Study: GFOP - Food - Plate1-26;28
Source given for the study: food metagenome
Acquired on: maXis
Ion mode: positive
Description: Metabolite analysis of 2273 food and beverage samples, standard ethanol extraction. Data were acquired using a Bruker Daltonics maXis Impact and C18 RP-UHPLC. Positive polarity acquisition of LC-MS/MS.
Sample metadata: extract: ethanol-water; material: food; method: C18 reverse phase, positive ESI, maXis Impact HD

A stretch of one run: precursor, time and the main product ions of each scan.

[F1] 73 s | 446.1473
|m/e|RelativeIntensity|
|-----|-----|
|103.0554|102|
|131.0490|1000|
|132.0522|162|
|147.0431|75|
|147.0692|55|
|163.0418|61|
|163.0767|271|
|164.0800|90|
|177.0547|99|
|179.0532|55|
|443.1418|88|
|443.1914|154|

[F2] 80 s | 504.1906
|m/e|RelativeIntensity|
|-----|-----|
|133.1022|68|
|149.0600|152|
|150.0606|29|
|159.1187|21|
|161.0956|304|
|162.0988|21|
|165.0552|936|
|166.0578|100|
|167.0658|25|
|175.1138|58|
|177.0535|70|
|203.1071|1000|
|204.1099|175|
|205.1159|23|
|221.1177|126|
|222.1193|26|
|309.0972|90|
|383.1736|30|

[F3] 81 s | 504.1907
|m/e|RelativeIntensity|
|-----|-----|
|127.0395|27|
|133.1010|37|
|149.0606|140|
|150.0624|25|
|161.0956|236|
|162.0991|28|
|165.0549|1000|
|166.0589|112|
|175.1119|58|
|188.0833|37|
|203.1070|979|
|204.1098|160|
|221.1181|153|
|309.0959|80|
|310.1035|21|

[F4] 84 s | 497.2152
|m/e|RelativeIntensity|
|-----|-----|
|109.0322|34|
|127.0381|183|
|134.0574|28|
|145.0302|35|
|145.0499|95|
|146.0593|31|
|148.0745|374|
|149.0778|40|
|160.0753|1000|
|161.0778|164|
|165.0948|35|
|187.0591|29|
|190.0882|28|
|191.0923|44|
|191.1182|197|
|192.1194|35|
|202.0886|34|
|322.1295|50|
|454.1668|31|
|497.2132|451|

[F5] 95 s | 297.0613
|m/e|RelativeIntensity|
|-----|-----|
|95.0476|113|
|104.9928|39|
|105.0337|1000|
|120.0796|239|
|147.0429|53|
|186.0956|59|

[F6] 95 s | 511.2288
|m/e|RelativeIntensity|
|-----|-----|
|127.0368|46|
|160.0758|596|
|161.0802|90|
|177.0563|50|
|184.0723|33|
|205.1324|52|
|322.1302|33|
|350.2343|112|
|367.0731|44|
|449.2308|39|
|450.2367|32|
|511.2276|1000|

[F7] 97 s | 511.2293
|m/e|RelativeIntensity|
|-----|-----|
|109.0282|20|
|127.0384|26|
|132.0791|23|
|145.0496|52|
|160.0759|736|
|161.0782|102|
|177.0509|30|
|178.0826|20|
|202.0868|68|
|205.1333|71|
|217.0983|32|
|322.1280|48|
|350.2325|73|
|449.1666|22|
|449.2275|55|
|466.1682|23|
|511.2284|1000|

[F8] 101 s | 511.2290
|m/e|RelativeIntensity|
|-----|-----|
|127.0389|49|
|144.0811|31|
|147.0443|31|
|160.0755|785|
|161.0787|111|
|177.0085|29|
|177.0546|46|
|178.0900|16|
|184.0763|17|
|187.0616|23|
|202.0858|69|
|205.1334|109|
|206.1368|19|
|226.0845|17|
|317.1202|140|
|318.1244|18|
|322.1266|36|
|350.2358|24|
|412.1298|21|
|448.1659|23|
|449.2251|33|
|511.2291|1000|

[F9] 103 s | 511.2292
|m/e|RelativeIntensity|
|-----|-----|
|58.0654|18|
|85.0292|20|
|127.0394|55|
|160.0755|843|
|161.0797|93|
|177.0543|51|
|202.0867|51|
|205.1321|90|
|206.1400|22|
|317.1221|134|
|318.1208|19|
|322.1276|76|
|323.1333|20|
|350.2321|54|
|430.1505|18|
|449.2285|28|
|450.2294|18|
|511.2284|1000|

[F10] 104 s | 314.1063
|m/e|RelativeIntensity|
|-----|-----|
|85.0294|72|
|98.9759|53|
|105.0127|25|
|105.0341|115|
|105.0708|232|
|115.0540|57|
|118.0371|42|
|127.0364|24|
|133.0647|615|
|134.0680|55|
|137.0598|24|
|143.0563|70|
|145.0495|34|
|149.0594|297|
|150.0597|67|
|155.0696|26|
|161.0605|1000|
|162.0651|65|
|177.0069|26|
|185.0432|29|
|193.0881|206|
|203.0533|32|

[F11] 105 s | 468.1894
|m/e|RelativeIntensity|
|-----|-----|
|131.0861|72|
|134.1064|43|
|148.0337|149|
|148.1107|51|
|163.0575|1000|
|164.0625|142|
|165.0535|52|
|177.0563|188|
|199.0782|45|
|216.1107|67|
|234.1238|159|
|235.0857|47|
|252.1019|42|
|269.0384|55|
|275.0770|43|
|287.0464|113|
|288.1266|62|
|305.1377|326|
|306.1391|46|
|363.1631|65|
|451.1252|71|
|468.1876|53|

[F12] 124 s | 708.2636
|m/e|RelativeIntensity|
|-----|-----|
|149.0584|83|
|161.0960|76|
|165.0554|578|
|166.0578|57|
|177.0326|35|
|177.0542|45|
|179.0489|49|
|203.1063|1000|
|204.1093|151|
|221.1178|197|
|222.1152|22|
|265.1538|94|
|308.0907|142|
|309.0968|161|
|310.0984|24|
|327.1067|28|
|349.0887|30|
|383.1716|145|
|384.1741|27|
|690.2568|48|
|691.2559|24|

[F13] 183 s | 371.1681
|m/e|RelativeIntensity|
|-----|-----|
|95.0845|27|
|97.0298|31|
|120.0801|48|
|145.0276|169|
|147.0425|66|
|149.0584|54|
|163.0270|30|
|166.0873|28|
|167.0691|27|
|177.0555|239|
|185.0455|32|
|191.0239|32|
|191.1037|36|
|203.0539|134|
|215.1384|29|
|369.1552|29|
|371.1687|1000|

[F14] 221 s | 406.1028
|m/e|RelativeIntensity|
|-----|-----|
|86.0977|361|
|119.0828|269|
|120.0798|521|
|121.0987|340|
|127.0383|337|
|129.1010|357|
|137.0956|323|
|149.0927|367|
|153.0172|473|
|161.0992|265|
|173.1356|275|
|177.0546|279|
|185.0422|265|
|189.1268|282|
|207.1355|701|
|225.1485|344|
|377.0565|1000|
|395.0625|582|
|396.0684|320|

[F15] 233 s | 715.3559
|m/e|RelativeIntensity|
|-----|-----|
|164.1071|243|
|194.1176|310|
|196.1360|155|
|212.1290|254|
|230.1392|998|
|231.1418|142|
|239.1397|172|
|248.1496|423|
|282.1116|223|
|311.1762|222|
|337.1561|184|
|383.1970|204|
|468.2155|180|
|536.2770|375|
|537.2791|176|
|553.3004|147|
|631.3128|1000|
|632.3159|506|
|633.3228|220|
|661.3216|630|
|662.3251|272|
|679.3361|227|

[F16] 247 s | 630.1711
|m/e|RelativeIntensity|
|-----|-----|
|85.0284|43|
|129.0543|28|
|153.0173|128|
|177.0551|39|
|303.0872|1000|
|304.0901|198|
|305.0908|30|
|317.0652|31|
|325.0722|60|
|331.0641|68|
|331.1003|141|
|345.0936|31|
|359.0462|34|
|377.0535|71|
|395.0662|69|
|401.0822|25|
|419.0644|39|
|476.1149|135|
|477.1124|36|
|483.1154|53|
|503.0840|52|
|521.0961|44|

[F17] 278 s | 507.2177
|m/e|RelativeIntensity|
|-----|-----|
|147.1172|43|
|221.1910|47|
|245.0629|42|
|259.1696|79|
|287.0352|66|
|289.0543|221|
|290.0528|49|
|421.2152|71|
|434.0988|40|
|463.2355|472|
|464.2361|191|
|505.2036|75|
|507.2195|1000|

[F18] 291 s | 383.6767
|m/e|RelativeIntensity|
|-----|-----|
|107.0490|130|
|136.0746|39|
|217.0914|40|
|239.1052|38|
|273.1387|36|
|298.1335|65|
|304.1324|68|
|312.1365|38|
|313.1360|87|
|318.1273|44|
|326.1618|54|
|354.6753|56|
|360.6743|140|
|361.1697|74|
|368.6698|187|
|369.1745|72|
|369.6744|122|
|370.1796|56|
|374.6714|483|
|375.1726|233|
|375.6732|61|
|383.6762|1000|

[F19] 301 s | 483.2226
|m/e|RelativeIntensity|
|-----|-----|
|85.0273|98|
|105.0690|73|
|109.0287|56|
|121.0994|52|
|127.0376|173|
|133.1018|67|
|135.0746|59|
|137.0938|252|
|143.0836|55|
|145.0515|93|
|147.0809|135|
|157.1022|89|
|159.0280|129|
|161.0959|133|
|175.1136|125|
|175.1452|52|
|189.1597|86|
|217.1591|1000|
|218.1624|176|
|235.1678|255|
|236.1723|90|
|481.2104|85|

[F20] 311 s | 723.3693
|m/e|RelativeIntensity|
|-----|-----|
|306.1442|98|
|318.1810|75|
|349.6643|123|
|362.6716|59|
|371.6773|1000|
|372.1786|469|
|372.6793|194|
|520.2724|62|
|563.3160|62|
|573.3085|86|
|591.3128|112|
|592.3112|54|
|668.3792|57|
|682.3541|270|
|683.3603|58|
|686.3879|134|
|687.3904|55|
|698.3868|74|
|704.3950|176|
|705.4055|76|
|708.3704|179|
|723.3695|231|

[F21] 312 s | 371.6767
|m/e|RelativeIntensity|
|-----|-----|
|120.0796|153|
|230.1184|179|
|253.1244|137|
|257.1105|172|
|266.1331|153|
|279.1249|181|
|285.1427|405|
|298.1529|149|
|299.1390|195|
|305.1477|122|
|314.1541|194|
|326.6599|336|
|328.1513|418|
|335.6683|271|
|340.6603|631|
|341.1563|250|
|349.6636|1000|
|350.1640|378|
|357.6742|123|
|362.6703|200|
|363.1714|143|
|371.6761|944|

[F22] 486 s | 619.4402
|m/e|RelativeIntensity|
|-----|-----|
|269.9399|20|
|289.9465|25|
|291.9350|22|
|329.9578|19|
|331.9547|56|
|333.9557|19|
|351.9608|51|
|353.9557|28|
|373.9662|20|
|393.9712|87|
|413.9787|62|
|415.9717|56|
|416.9575|23|
|455.9876|109|
|457.9808|29|
|475.9962|116|
|477.9901|176|
|478.9816|20|
|540.0056|617|
|541.0076|44|
|558.0154|182|
|619.4391|1000|

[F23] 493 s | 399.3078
|m/e|RelativeIntensity|
|-----|-----|
|175.0153|323|
|231.0737|109|
|311.2943|87|
|399.3067|1000|

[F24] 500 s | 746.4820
|m/e|RelativeIntensity|
|-----|-----|
|148.9981|1000|
|167.0066|116|
|184.0728|550|
|185.0774|51|
|195.0026|55|
|263.2365|65|
|306.2833|110|
|307.2808|112|
|313.2767|63|
|338.2752|50|
|339.2814|90|
|465.2376|62|
|467.2599|76|
|577.5173|194|
|578.5204|68|
|597.4896|307|
|598.4933|101|
|599.4959|55|
|619.4677|737|
|620.4726|297|
|621.4795|134|
|746.4837|349|

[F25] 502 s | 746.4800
|m/e|RelativeIntensity|
|-----|-----|
|148.9972|1000|
|167.0081|53|
|184.0737|380|
|185.0802|43|
|195.0036|102|
|263.2340|41|
|307.2788|92|
|308.2882|51|
|337.2784|50|
|338.2762|88|
|465.2352|75|
|467.2557|64|
|575.4938|66|
|577.5138|156|
|578.5133|49|
|597.4883|225|
|598.4941|124|
|609.5444|40|
|619.4718|569|
|620.4718|249|
|621.4780|72|
|746.4807|239|

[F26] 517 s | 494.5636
|m/e|RelativeIntensity|
|-----|-----|
|270.3150|24|
|494.5663|1000|

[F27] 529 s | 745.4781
|m/e|RelativeIntensity|
|-----|-----|
|121.1003|59|
|148.9974|1000|
|184.0737|649|
|261.2145|61|
|306.2760|73|
|307.2806|152|
|308.2855|81|
|311.2586|61|
|335.2613|58|
|467.2575|86|
|571.4729|865|
|572.4766|317|
|573.4811|67|
|575.5050|68|
|597.4879|298|
|598.4915|218|
|599.4979|93|
|601.5143|64|
|619.4669|706|
|620.4716|353|
|621.4773|158|
|745.4772|730|

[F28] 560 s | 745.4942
|m/e|RelativeIntensity|
|-----|-----|
|95.0841|36|
|107.0854|26|
|109.1015|37|
|121.1016|53|
|123.1178|32|
|135.1177|49|
|148.9973|230|
|184.0723|38|
|239.2377|56|
|261.2213|62|
|313.2736|82|
|335.2565|70|
|559.4734|42|
|571.4727|28|
|573.4879|1000|
|574.4907|449|
|575.4953|92|
|597.4860|64|
|601.5203|93|
|602.5219|35|
|619.4689|137|
|620.4771|65|

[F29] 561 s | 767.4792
|m/e|RelativeIntensity|
|-----|-----|
|123.1157|23|
|148.9955|26|
|184.0721|139|
|195.0030|1000|
|196.0064|65|
|263.2389|27|
|331.2659|39|
|337.2776|36|
|489.2658|24|
|573.4887|198|
|574.4927|93|
|575.5033|43|
|576.4984|23|
|577.5259|28|
|595.4703|120|
|596.4720|47|
|597.4835|58|
|598.4924|22|
|599.5059|167|
|600.4979|41|
|624.5072|26|
|767.4801|336|

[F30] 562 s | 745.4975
|m/e|RelativeIntensity|
|-----|-----|
|95.0855|30|
|109.1012|47|
|121.0999|38|
|135.1166|34|
|148.9974|154|
|149.1313|24|
|184.0739|28|
|239.2383|71|
|261.2225|52|
|313.2749|68|
|335.2588|54|
|559.4714|48|
|573.4880|1000|
|574.4912|440|
|575.4952|92|
|597.4889|47|
|598.4906|25|
|601.5195|71|
|602.5200|36|
|619.4701|89|
|620.4741|55|

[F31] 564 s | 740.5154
|m/e|RelativeIntensity|
|-----|-----|
|121.1016|47|
|135.1174|39|
|148.9978|95|
|164.0093|67|
|184.0728|47|
|239.2346|44|
|261.2231|47|
|306.2807|151|
|307.2827|51|
|313.2734|50|
|335.2595|74|
|337.2744|93|
|573.4891|1000|
|575.5016|42|
|597.4889|316|
|598.4927|135|
|599.4998|81|
|601.5121|123|
|602.5250|69|
|619.4675|123|
|695.4661|52|
|738.5010|53|

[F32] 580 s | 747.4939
|m/e|RelativeIntensity|
|-----|-----|
|121.1004|59|
|148.9976|1000|
|167.0087|90|
|184.0732|821|
|263.2378|62|
|313.2740|61|
|335.2578|58|
|467.2526|148|
|468.2553|52|
|573.4879|928|
|574.4904|411|
|575.4951|108|
|599.5031|312|
|600.5074|165|
|601.5116|74|
|619.4678|94|
|621.4841|679|
|622.4890|317|
|623.4956|78|
|744.5521|79|
|745.4808|118|
|747.4929|814|

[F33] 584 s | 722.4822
|m/e|RelativeIntensity|
|-----|-----|
|95.0854|62|
|109.1010|48|
|121.1015|31|
|123.1161|44|
|135.1168|30|
|148.9974|287|
|149.1335|30|
|183.0419|82|
|245.2270|35|
|263.2367|132|
|337.2734|152|
|465.2355|33|
|573.4877|80|
|574.4887|29|
|595.4703|196|
|596.4724|63|
|597.4861|175|
|598.4891|60|
|599.5029|1000|
|600.5062|304|
|601.5107|41|
|722.4822|74|

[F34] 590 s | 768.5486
|m/e|RelativeIntensity|
|-----|-----|
|95.0837|44|
|109.1022|37|
|123.1170|47|
|133.1021|42|
|149.1277|37|
|183.0405|39|
|184.0733|77|
|195.0029|1000|
|263.2359|35|
|313.2690|39|
|329.2523|61|
|331.2638|45|
|337.2781|54|
|573.4863|220|
|574.4926|89|
|595.4679|81|
|599.5050|348|
|600.5084|127|
|627.5356|647|
|628.5388|388|
|629.5376|52|
|765.5198|40|

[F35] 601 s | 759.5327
|m/e|RelativeIntensity|
|-----|-----|
|95.0856|22|
|121.1001|25|
|135.1164|23|
|183.0420|58|
|184.0735|648|
|185.0756|42|
|239.2362|40|
|261.2194|47|
|313.2735|59|
|335.2589|31|
|573.4874|1000|
|574.4910|352|
|575.4988|176|
|576.5049|55|
|577.5179|48|
|756.5538|57|
|757.5175|26|
|757.5515|25|
|758.0198|28|

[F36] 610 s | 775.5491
|m/e|RelativeIntensity|
|-----|-----|
|117.0907|109|
|157.1204|93|
|175.1322|90|
|184.0735|1000|
|185.0738|128|
|233.1761|80|
|261.2167|91|
|335.2571|118|
|389.2513|222|
|447.2902|179|
|505.3294|101|
|563.3743|103|
|573.4880|543|
|574.4973|220|
|575.4974|116|
|600.5044|128|
|601.5061|108|
|621.4161|99|
|629.5529|75|
|679.4559|76|
|737.5032|114|
|738.4918|76|

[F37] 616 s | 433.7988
|m/e|RelativeIntensity|
|-----|-----|
|86.0986|55|
|124.9994|135|
|135.0781|54|
|184.0733|1000|
|185.0773|57|
|197.0109|125|
|213.0069|68|
|229.0015|112|
|301.2519|51|
|329.2481|59|

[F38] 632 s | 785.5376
|m/e|RelativeIntensity|
|-----|-----|
|95.0856|47|
|109.1021|30|
|121.1005|27|
|123.1159|39|
|137.1320|26|
|161.1320|32|
|183.0415|79|
|184.0731|344|
|263.2378|98|
|337.2735|84|
|573.4895|77|
|574.4893|48|
|597.4889|115|
|598.4954|48|
|599.5047|1000|
|600.5062|370|
|601.5102|87|
|782.5640|41|

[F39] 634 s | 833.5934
|m/e|RelativeIntensity|
|-----|-----|
|109.0753|108|
|117.0908|216|
|130.0872|140|
|157.1037|116|
|175.1311|259|
|233.1754|165|
|239.2409|91|
|331.2097|92|
|389.2502|194|
|447.2920|189|
|505.3359|172|
|563.3740|133|
|573.4890|223|
|574.4869|90|
|575.5034|1000|
|576.5066|358|
|577.5148|91|
|599.5026|207|
|621.4120|103|
|679.4598|162|
|737.4969|86|
|795.5514|97|

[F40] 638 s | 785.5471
|m/e|RelativeIntensity|
|-----|-----|
|95.0850|21|
|123.1158|32|
|137.1327|20|
|183.0419|66|
|184.0732|178|
|201.0528|21|
|263.2368|97|
|337.2746|78|
|338.2747|22|
|339.1619|23|
|573.4883|86|
|574.4894|43|
|575.5026|23|
|597.4858|67|
|598.4927|48|
|599.5022|1000|
|600.5062|409|
|601.5082|97|
|782.5682|24|

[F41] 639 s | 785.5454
|m/e|RelativeIntensity|
|-----|-----|
|95.0849|21|
|123.1184|22|
|135.1171|22|
|183.0413|54|
|184.0731|184|
|263.2378|91|
|337.2742|86|
|339.1609|22|
|573.4867|104|
|574.4875|48|
|575.4989|26|
|597.4854|80|
|598.4948|44|
|599.5030|1000|
|600.5062|409|
|601.5126|107|
|602.5104|20|
|782.5597|21|

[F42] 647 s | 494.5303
|m/e|RelativeIntensity|
|-----|-----|
|242.2498|26|
|243.2463|9|
|256.2663|8|
|270.2776|23|
|270.3175|15|
|494.5313|1000|

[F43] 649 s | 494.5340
|m/e|RelativeIntensity|
|-----|-----|
|242.2482|39|
|242.2781|10|
|243.2495|9|
|270.2806|19|
|340.3628|13|
|491.2924|11|
|492.5426|9|
|494.5335|1000|

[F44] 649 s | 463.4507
|m/e|RelativeIntensity|
|-----|-----|
|85.0279|168|
|97.1014|69|
|460.4518|124|
|461.4511|98|
|463.4502|1000|

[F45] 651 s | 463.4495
|m/e|RelativeIntensity|
|-----|-----|
|85.0281|256|
|97.1007|88|
|113.0622|64|
|460.4560|140|
|463.4527|1000|

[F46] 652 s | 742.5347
|m/e|RelativeIntensity|
|-----|-----|
|93.0706|40|
|95.0870|37|
|109.1013|55|
|123.1159|59|
|148.9978|554|
|155.0129|38|
|167.0090|82|
|183.0412|87|
|263.2387|70|
|313.2704|51|
|337.2735|119|
|467.2533|147|
|573.4883|363|
|574.4914|176|
|575.4996|98|
|597.4938|73|
|599.5040|1000|
|600.5063|424|
|601.5105|110|
|619.4687|96|
|621.4836|502|
|622.4882|66|

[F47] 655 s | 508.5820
|m/e|RelativeIntensity|
|-----|-----|
|506.5276|238|
|508.5831|1000|

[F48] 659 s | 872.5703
|m/e|RelativeIntensity|
|-----|-----|
|144.1007|78|
|157.1217|41|
|200.1241|77|
|203.1257|43|
|229.1443|35|
|258.1681|36|
|359.2096|42|
|417.2485|62|
|475.2810|53|
|533.3311|68|
|591.3735|76|
|599.5037|33|
|649.4095|78|
|701.5699|33|
|707.4538|66|
|708.4601|32|
|765.4861|42|
|823.5356|43|
|824.5352|34|
|870.1039|42|
|870.5939|33|
|872.5739|1000|

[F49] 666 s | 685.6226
|m/e|RelativeIntensity|
|-----|-----|
|105.0683|74|
|286.2147|52|
|355.2970|121|
|356.2990|59|
|384.3258|564|
|385.3298|224|
|386.3417|1000|
|387.3456|422|
|401.3522|223|
|402.3594|97|
|403.3661|210|
|457.1979|74|
|513.2548|158|
|514.2652|50|
|561.4959|69|
|667.6085|225|
|668.6215|94|
|683.3569|47|

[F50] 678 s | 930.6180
|m/e|RelativeIntensity|
|-----|-----|
|87.0449|50|
|99.0814|30|
|115.0745|38|
|117.0914|35|
|157.1246|55|
|200.1172|42|
|203.1285|31|
|233.1768|27|
|417.2481|78|
|475.2768|42|
|533.3289|58|
|591.3740|65|
|649.4158|58|
|707.4539|61|
|708.4543|28|
|765.4991|39|
|823.5358|37|
|824.5323|28|
|881.5594|32|
|928.1320|49|
|928.6326|38|
|930.6175|1000|

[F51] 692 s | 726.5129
|m/e|RelativeIntensity|
|-----|-----|
|95.0863|91|
|109.1017|58|
|121.1014|42|
|123.1155|48|
|135.1161|39|
|148.9975|616|
|167.0072|48|
|183.0435|96|
|263.2349|87|
|337.2778|129|
|467.2524|45|
|575.4986|122|
|576.4977|39|
|577.5154|68|
|597.4820|346|
|598.4886|134|
|599.5029|1000|
|600.5071|368|
|601.5101|87|
|723.4893|386|
|724.4938|137|
|726.5080|69|

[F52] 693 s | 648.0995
|m/e|RelativeIntensity|
|-----|-----|
|337.1110|75|
|447.2990|51|
|632.4305|56|
|648.1022|1000|

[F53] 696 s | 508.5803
|m/e|RelativeIntensity|
|-----|-----|
|254.2499|47|
|508.5825|1000|

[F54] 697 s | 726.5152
|m/e|RelativeIntensity|
|-----|-----|
|95.0856|46|
|121.1018|50|
|123.1169|53|
|135.1178|51|
|148.9974|726|
|167.0058|49|
|183.0408|71|
|263.2362|103|
|337.2762|130|
|574.4877|63|
|575.5002|185|
|576.5043|70|
|577.5199|77|
|596.4743|55|
|597.4841|449|
|598.4874|125|
|599.5024|1000|
|600.5085|310|
|601.5061|95|
|723.4884|498|
|724.4940|185|
|726.5108|73|

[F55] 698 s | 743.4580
|m/e|RelativeIntensity|
|-----|-----|
|148.9971|980|
|167.0082|67|
|170.9783|63|
|263.2350|67|
|301.2116|94|
|335.2545|46|
|465.2389|143|
|467.2534|114|
|487.2209|81|
|573.4872|282|
|574.4910|106|
|575.5042|128|
|576.5062|45|
|597.4875|133|
|598.4913|60|
|599.5046|577|
|600.5054|177|
|601.5126|43|
|619.4716|125|
|621.4850|703|
|622.4882|216|
|743.4600|1000|

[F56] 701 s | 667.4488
|m/e|RelativeIntensity|
|-----|-----|
|666.6096|56|
|666.6904|68|
|666.7728|582|
|667.1010|697|
|667.4432|1000|
|667.7864|822|

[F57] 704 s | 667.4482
|m/e|RelativeIntensity|
|-----|-----|
|117.0895|45|
|409.2673|55|
|438.2829|38|
|447.2908|74|
|467.3101|39|
|646.9395|36|
|649.4213|38|
|651.4376|82|
|651.7762|79|
|652.0935|37|
|667.4462|1000|

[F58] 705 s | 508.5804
|m/e|RelativeIntensity|
|-----|-----|
|505.3286|29|
|508.5753|1000|

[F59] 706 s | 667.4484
|m/e|RelativeIntensity|
|-----|-----|
|157.1231|34|
|200.1239|51|
|380.2432|44|
|438.2930|41|
|447.2929|31|
|467.3030|36|
|475.2935|52|
|481.3063|40|
|651.7589|46|
|667.4475|1000|

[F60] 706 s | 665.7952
|m/e|RelativeIntensity|
|-----|-----|
|371.2356|434|
|447.2922|1000|
|481.3133|537|
|510.3277|443|
|651.4377|793|
|651.7806|562|

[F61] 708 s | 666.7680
|m/e|RelativeIntensity|
|-----|-----|
|409.2620|85|
|447.2971|131|
|481.3016|81|
|495.2670|101|
|496.2776|141|
|551.3331|102|
|651.7664|109|
|652.4432|82|
|666.7714|1000|

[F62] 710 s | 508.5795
|m/e|RelativeIntensity|
|-----|-----|
|507.3304|50|
|508.5798|1000|

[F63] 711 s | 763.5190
|m/e|RelativeIntensity|
|-----|-----|
|59.0628|29|
|98.0706|36|
|101.0708|1000|
|102.0733|74|
|184.0731|281|
|185.0785|53|
|195.0054|95|
|465.2366|23|
|573.4899|25|
|575.5004|87|
|576.5067|25|
|577.4960|28|
|597.4785|27|
|607.4081|28|
|635.4165|35|
|637.4105|28|
|760.4315|27|
|760.5721|25|
